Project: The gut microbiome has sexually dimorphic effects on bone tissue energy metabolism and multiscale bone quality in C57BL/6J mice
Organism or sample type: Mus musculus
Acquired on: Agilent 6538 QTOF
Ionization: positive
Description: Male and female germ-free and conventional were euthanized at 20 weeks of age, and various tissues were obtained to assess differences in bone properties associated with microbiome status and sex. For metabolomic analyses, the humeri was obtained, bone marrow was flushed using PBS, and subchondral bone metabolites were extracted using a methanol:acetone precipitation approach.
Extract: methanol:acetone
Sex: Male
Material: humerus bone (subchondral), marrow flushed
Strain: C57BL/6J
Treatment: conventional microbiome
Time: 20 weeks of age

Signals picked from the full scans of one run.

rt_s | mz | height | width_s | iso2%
427 | 118.907 | 7.9e3 | 93 | -
427 | 124.152 | 7.2e3 | 54 | -
427 | 135.923 | 5.8e3 | 18 | -
429 | 626.342 | 1.1e4 | 7 | -
429 | 176.113 | 1.1e4 | 23 | -
429 | 528.334 | 6.3e3 | 5 | -
429 | 102.951 | 5.3e3 | 101 | -
431 | 111.051 | 5.7e3 | 46 | -
431 | 130.048 | 4.7e3 | 37 | -
431 | 113.068 | 4.7e3 | 8 | -
432 | 147.087 | 6.2e3 | 222 | -
432 | 230.092 | 4.7e3 | 29 | -
432 | 120.907 | 4.5e3 | 49 | -
432 | 161.088 | 3.9e3 | 12 | -
433 | 122.068 | 5.3e3 | 59 | -
433 | 297.044 | 4.5e3 | 8 | -
433 | 148.110 | 3.9e3 | 105 | -
435 | 166.128 | 4.0e3 | 25 | -
435 | 139.100 | 3.6e3 | 25 | -
435 | 162.123 | 3.4e3 | 80 | -
435 | 186.100 | 3.1e3 | 20 | -
436 | 217.103 | 4.1e3 | 29 | -
436 | 539.262 | 2.4e3 | 7 | -
437 | 550.253 | 1.2e4 | 14 | -
437 | 1077.519 | 1.1e4 | 14 | -
437 | 150.097 | 7.5e3 | 42 | -
437 | 1055.541 | 6.6e3 | 8 | -
437 | 159.073 | 3.3e3 | 12 | -
437 | 112.072 | 3.1e3 | 26 | -
439 | 334.115 | 1.0e4 | 11 | -
439 | 112.083 | 4.7e3 | 31 | -
439 | 132.099 | 4.3e3 | 89 | -
439 | 169.113 | 3.4e3 | 34 | -
439 | 243.133 | 2.8e3 | 11 | -
440 | 263.109 | 8.3e3 | 15 | -
440 | 683.312 | 7.0e3 | 12 | -
440 | 249.091 | 3.4e3 | 40 | -
442 | 125.068 | 9.0e3 | 49 | -
442 | 648.352 | 7.2e3 | 7 | -
442 | 639.325 | 5.4e3 | 8 | -
442 | 279.072 | 4.4e3 | 37 | -
442 | 685.313 | 3.4e3 | 11 | -
442 | 135.053 | 3.1e3 | 44 | -
442 | 221.030 | 2.7e3 | 11 | -
443 | 635.312 | 5.3e3 | 16 | -
443 | 107.056 | 4.3e3 | 44 | -
444 | 166.092 | 9.6e3 | 46 | -
444 | 210.084 | 4.0e3 | 48 | -
444 | 102.053 | 3.7e3 | 83 | -
444 | 200.034 | 3.4e3 | 52 | -
446 | 137.106 | 6.9e3 | 35 | -
446 | 331.020 | 4.4e3 | 40 | -
447 | 285.089 | 1.2e4 | 54 | -
447 | 687.281 | 4.5e3 | 10 | -
447 | 181.105 | 4.3e3 | 40 | -
447 | 194.088 | 4.1e3 | 48 | -
447 | 139.121 | 4.0e3 | 50 | -
447 | 735.283 | 3.7e3 | 14 | -
448 | 148.017 | 3.3e3 | 19 | -
448 | 295.045 | 3.1e3 | 34 | -
448 | 689.280 | 2.9e3 | 7 | -
450 | 609.295 | 8.0e3 | 8 | -
450 | 126.961 | 7.0e3 | 125 | -
450 | 167.152 | 2.9e3 | 19 | -
451 | 185.058 | 6.5e3 | 50 | -
451 | 670.365 | 5.5e3 | 7 | -
451 | 157.075 | 4.7e3 | 59 | -
452 | 263.104 | 6.2e3 | 22 | -
452 | 212.135 | 4.4e3 | 18 | -
452 | 377.153 | 4.1e3 | 15 | -
452 | 129.098 | 2.8e3 | 59 | -
452 | 122.080 | 2.4e3 | 10 | -
454 | 342.064 | 3.5e3 | 31 | -
455 | 191.072 | 6.7e3 | 65 | -
455 | 271.072 | 4.1e3 | 50 | -
455 | 139.104 | 3.7e3 | 30 | -
457 | 134.093 | 3.6e3 | 80 | -
458 | 204.884 | 3.9e3 | 113 | -
458 | 154.069 | 3.4e3 | 29 | -
459 | 143.995 | 4.4e3 | 61 | -
459 | 113.935 | 3.5e3 | 37 | -
459 | 140.915 | 2.8e3 | 49 | -
461 | 110.005 | 3.1e3 | 119 | -
462 | 214.915 | 8.2e3 | 113 | -
462 | 1049.484 | 6.4e3 | 12 | -
462 | 124.148 | 5.7e3 | 16 | -
462 | 217.097 | 4.0e3 | 33 | -
462 | 162.916 | 3.6e3 | 93 | -
462 | 1027.504 | 1.9e3 | 5 | -
463 | 536.238 | 8.8e3 | 12 | -
463 | 175.118 | 8.0e3 | 23 | -
463 | 123.054 | 4.3e3 | 225 | -
463 | 114.914 | 3.7e3 | 116 | -
465 | 469.252 | 5.5e3 | 5 | -
465 | 124.163 | 2.3e3 | 14 | -
465 | 305.148 | 1.8e3 | 10 | -
466 | 152.076 | 3.7e3 | 53 | -
467 | 152.064 | 3.8e3 | 20 | -
467 | 211.138 | 3.0e3 | 14 | -
467 | 136.074 | 2.6e3 | 15 | -
469 | 391.174 | 3.8e3 | 12 | -
469 | 213.099 | 2.5e3 | 11 | -
469 | 163.966 | 2.4e3 | 7 | -
470 | 115.975 | 6.1e3 | 147 | -
470 | 141.953 | 5.6e3 | 165 | -
472 | 123.962 | 6.4e3 | 187 | -
472 | 212.140 | 3.9e3 | 40 | -
472 | 125.984 | 3.6e3 | 101 | -
472 | 110.974 | 2.4e3 | 12 | -
473 | 730.303 | 2.5e3 | 5 | -
474 | 135.923 | 2.3e3 | 31 | -
476 | 120.968 | 5.2e3 | 11 | -
476 | 150.101 | 3.0e3 | 12 | -
476 | 167.152 | 2.5e3 | 40 | -
477 | 115.956 | 4.7e3 | 174 | -
477 | 152.901 | 3.5e3 | 121 | -
477 | 238.997 | 2.9e3 | 29 | -
477 | 198.121 | 2.3e3 | 27 | -
477 | 178.884 | 1.9e3 | 40 | -
478 | 100.928 | 3.1e3 | 76 | -
478 | 162.109 | 2.7e3 | 14 | -
480 | 107.947 | 6.2e3 | 210 | -
480 | 166.128 | 3.1e3 | 84 | -
480 | 123.007 | 2.2e3 | 185 | -
481 | 188.914 | 9.5e3 | 113 | -
481 | 198.081 | 1.8e3 | 12 | -
482 | 150.123 | 5.3e3 | 91 | -
482 | 246.857 | 2.3e3 | 74 | -
484 | 120.964 | 5.7e3 | 54 | -
484 | 214.115 | 2.9e3 | 7 | -
484 | 226.152 | 2.5e3 | 76 | -
484 | 263.104 | 2.2e3 | 22 | -
487 | 142.974 | 3.3e3 | 52 | -
487 | 163.966 | 2.7e3 | 63 | -
487 | 305.154 | 2.1e3 | 38 | -
488 | 665.296 | 4.2e3 | 5 | -
488 | 139.117 | 3.3e3 | 15 | -
488 | 126.124 | 2.0e3 | 10 | -
491 | 185.095 | 2.8e3 | 8 | -
491 | 123.154 | 1.9e3 | 157 | -
492 | 186.100 | 2.8e3 | 31 | -
492 | 122.080 | 2.0e3 | 12 | -
492 | 220.860 | 1.7e3 | 10 | -
493 | 114.955 | 4.8e3 | 185 | -
493 | 134.891 | 2.3e3 | 7 | -
493 | 288.918 | 1.6e3 | 15 | -
495 | 230.884 | 7.0e3 | 104 | -
495 | 574.124 | 3.0e3 | 25 | -
495 | 113.935 | 3.0e3 | 12 | -
495 | 197.133 | 2.2e3 | 18 | -
495 | 181.105 | 1.9e3 | 5 | -
496 | 201.883 | 2.1e3 | 26 | -
497 | 124.152 | 5.7e3 | 60 | -
497 | 513.610 | 2.7e3 | 5 | -
497 | 124.160 | 2.4e3 | 26 | -
497 | 124.175 | 1.8e3 | 49 | -
500 | 128.956 | 2.4e3 | 10 | -
500 | 121.086 | 2.0e3 | 20 | -
501 | 152.051 | 2.0e3 | 10 | -
501 | 111.051 | 1.9e3 | 29 | -
504 | 110.974 | 2.5e3 | 59 | -
504 | 101.990 | 1.5e3 | 71 | -
506 | 110.941 | 4.4e3 | 173 | -
506 | 112.046 | 3.5e3 | 30 | -
506 | 130.998 | 1.7e3 | 37 | -
507 | 137.106 | 6.2e3 | 75 | -
507 | 528.286 | 3.3e3 | 8 | -
508 | 108.957 | 5.2e3 | 198 | -
510 | 174.874 | 1.9e3 | 27 | -
511 | 120.903 | 2.1e3 | 8 | -
511 | 172.856 | 1.7e3 | 11 | -
512 | 115.960 | 4.2e3 | 14 | -
512 | 217.103 | 3.7e3 | 40 | -
512 | 231.905 | 2.9e3 | 25 | -
512 | 198.121 | 2.6e3 | 37 | -
512 | 305.148 | 2.0e3 | 29 | -
512 | 112.072 | 1.6e3 | 26 | -
514 | 129.098 | 1.8e3 | 10 | -
514 | 230.092 | 1.8e3 | 7 | -
515 | 139.100 | 3.0e3 | 67 | -
516 | 193.928 | 2.6e3 | 23 | -
516 | 124.160 | 2.1e3 | 34 | -
518 | 542.627 | 3.4e3 | 8 | -
518 | 167.152 | 2.0e3 | 29 | -
518 | 197.891 | 1.9e3 | 33 | -
518 | 111.965 | 1.7e3 | 15 | -
519 | 295.147 | 1.5e3 | 40 | -
521 | 244.072 | 2.2e3 | 19 | -
521 | 220.875 | 2.2e3 | 16 | -
522 | 102.937 | 2.3e3 | 27 | -
522 | 112.109 | 1.6e3 | 16 | -
522 | 126.019 | 1.5e3 | 5 | -
523 | 114.088 | 1.8e3 | 10 | -
523 | 124.264 | 1.1e3 | 7 | -
525 | 113.961 | 1.1e4 | 242 | -
525 | 242.131 | 2.0e3 | 8 | -
525 | 125.960 | 1.8e3 | 7 | -
525 | 124.183 | 1.3e3 | 10 | -
526 | 124.148 | 4.9e3 | 45 | -
527 | 102.088 | 6.2e3 | 61 | -
